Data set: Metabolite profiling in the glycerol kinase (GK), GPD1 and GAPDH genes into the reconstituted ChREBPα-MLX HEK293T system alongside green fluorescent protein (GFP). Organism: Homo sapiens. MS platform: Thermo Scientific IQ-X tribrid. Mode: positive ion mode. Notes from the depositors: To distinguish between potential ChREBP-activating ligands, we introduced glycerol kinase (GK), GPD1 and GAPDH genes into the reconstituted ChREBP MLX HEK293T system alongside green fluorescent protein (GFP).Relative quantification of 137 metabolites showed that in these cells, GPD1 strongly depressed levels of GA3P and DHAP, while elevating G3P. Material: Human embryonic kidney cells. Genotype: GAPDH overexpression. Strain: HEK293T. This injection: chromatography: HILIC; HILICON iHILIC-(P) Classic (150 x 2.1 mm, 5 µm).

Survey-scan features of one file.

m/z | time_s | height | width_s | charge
140.082 | 535 | 5.7e4 | 9 | -
401.153 | 535 | 4.3e4 | 8 | -
126.103 | 535 | 4.1e4 | 5 | -
87.092 | 535 | 3.8e4 | 14 | -
402.144 | 535 | 3.4e4 | 6 | -
223.092 | 535 | 3.4e4 | 8 | -
261.031 | 537 | 6.2e5 | 9 | 1
245.057 | 537 | 3.6e5 | 9 | -
561.198 | 537 | 1.4e5 | 8 | -
74.097 | 538 | 6.1e5 | 12 | 1
156.077 | 538 | 4.9e5 | 16 | 1
160.043 | 538 | 4.7e5 | 9 | -
178.054 | 538 | 3.4e5 | 11 | -
175.054 | 538 | 2.8e5 | 9 | -
276.156 | 538 | 2.3e5 | 8 | -
223.065 | 538 | 1.9e5 | 9 | -
223.062 | 538 | 1.8e5 | 9 | -
223.088 | 538 | 1.7e5 | 9 | -
232.141 | 538 | 1.7e5 | 8 | -
88.022 | 538 | 1.6e5 | 9 | -
224.073 | 538 | 1.4e5 | 9 | -
348.071 | 538 | 1.2e5 | 14 | -
365.113 | 538 | 1.0e5 | 9 | -
223.085 | 538 | 1.0e5 | 9 | -
278.995 | 538 | 5.5e4 | 9 | -
110.071 | 538 | 4.7e4 | 30 | -
204.134 | 538 | 4.0e4 | 6 | -
163.054 | 538 | 3.9e4 | 30 | -
360.141 | 538 | 3.7e4 | 11 | -
310.114 | 540 | 6.0e5 | 9 | 1
243.027 | 540 | 2.2e5 | 8 | -
492.009 | 540 | 2.1e5 | 8 | -
272.053 | 540 | 1.6e5 | 9 | -
237.016 | 540 | 7.8e4 | 11 | -
185.116 | 540 | 7.2e4 | 19 | -
114.068 | 540 | 6.3e4 | 11 | -
513.978 | 540 | 4.6e4 | 8 | -
174.076 | 540 | 3.8e4 | 11 | -
243.074 | 542 | 4.5e5 | 9 | -
789.131 | 542 | 1.7e5 | 8 | 1
228.089 | 542 | 1.4e5 | 23 | -
261.038 | 542 | 1.2e5 | 11 | -
273.055 | 542 | 1.0e5 | 8 | -
219.006 | 542 | 8.1e4 | 8 | -
184.066 | 542 | 7.6e4 | 12 | -
291.065 | 542 | 6.7e4 | 8 | -
116.073 | 542 | 5.4e4 | 33 | -
98.984 | 542 | 3.6e4 | 11 | -
262.051 | 543 | 2.6e5 | 20 | -
303.048 | 543 | 1.9e5 | 23 | 1
348.141 | 543 | 1.7e5 | 6 | -
228.087 | 543 | 9.3e4 | 25 | -
307.033 | 543 | 6.2e4 | 8 | -
352.093 | 543 | 5.9e4 | 11 | -
179.049 | 543 | 4.6e4 | 30 | -
202.071 | 543 | 4.6e4 | 13 | -
192.033 | 543 | 4.4e4 | 11 | -
219.098 | 543 | 4.4e4 | 27 | -
228.083 | 543 | 3.7e4 | 23 | -
123.964 | 543 | 3.7e4 | 223 | -
422.037 | 545 | 6.2e5 | 8 | 1
248.077 | 545 | 2.0e5 | 9 | -
605.019 | 545 | 1.6e5 | 9 | 1
567.064 | 545 | 1.4e5 | 8 | -
230.104 | 545 | 1.3e5 | 30 | -
97.029 | 545 | 1.2e5 | 8 | -
809.013 | 545 | 1.2e5 | 6 | -
589.045 | 545 | 8.8e4 | 9 | -
323.091 | 545 | 7.0e4 | 8 | -
170.058 | 545 | 6.7e4 | 16 | -
228.110 | 545 | 6.1e4 | 27 | -
274.972 | 545 | 5.8e4 | 8 | -
436.151 | 545 | 5.6e4 | 8 | -
292.983 | 545 | 4.9e4 | 6 | -
357.141 | 545 | 4.3e4 | 6 | -
219.134 | 545 | 4.0e4 | 8 | -
353.120 | 545 | 3.7e4 | 6 | -
273.038 | 546 | 2.3e5 | 9 | -
134.045 | 546 | 2.2e5 | 6 | -
177.051 | 546 | 2.1e5 | 6 | -
291.119 | 546 | 1.9e5 | 9 | 1
229.097 | 546 | 3.9e4 | 30 | -
291.048 | 546 | 3.6e4 | 8 | -
277.104 | 548 | 4.2e5 | 8 | 1
500.024 | 548 | 1.4e5 | 8 | -
482.998 | 548 | 1.4e5 | 9 | -
504.967 | 548 | 6.5e4 | 9 | 1
259.093 | 548 | 6.2e4 | 8 | -
236.164 | 548 | 4.4e4 | 11 | -
318.041 | 549 | 1.6e5 | 8 | -
133.074 | 549 | 6.2e4 | 6 | -
265.633 | 549 | 3.6e4 | 8 | -
162.113 | 551 | 1.2e5 | 20 | -
338.102 | 551 | 9.2e4 | 9 | -
294.091 | 551 | 3.9e4 | 13 | -
431.178 | 551 | 3.7e4 | 11 | -
290.146 | 553 | 4.9e4 | 9 | -
977.368 | 553 | 3.7e4 | 9 | 1
903.567 | 553 | 3.6e4 | 17 | -
364.066 | 554 | 5.9e5 | 8 | 1
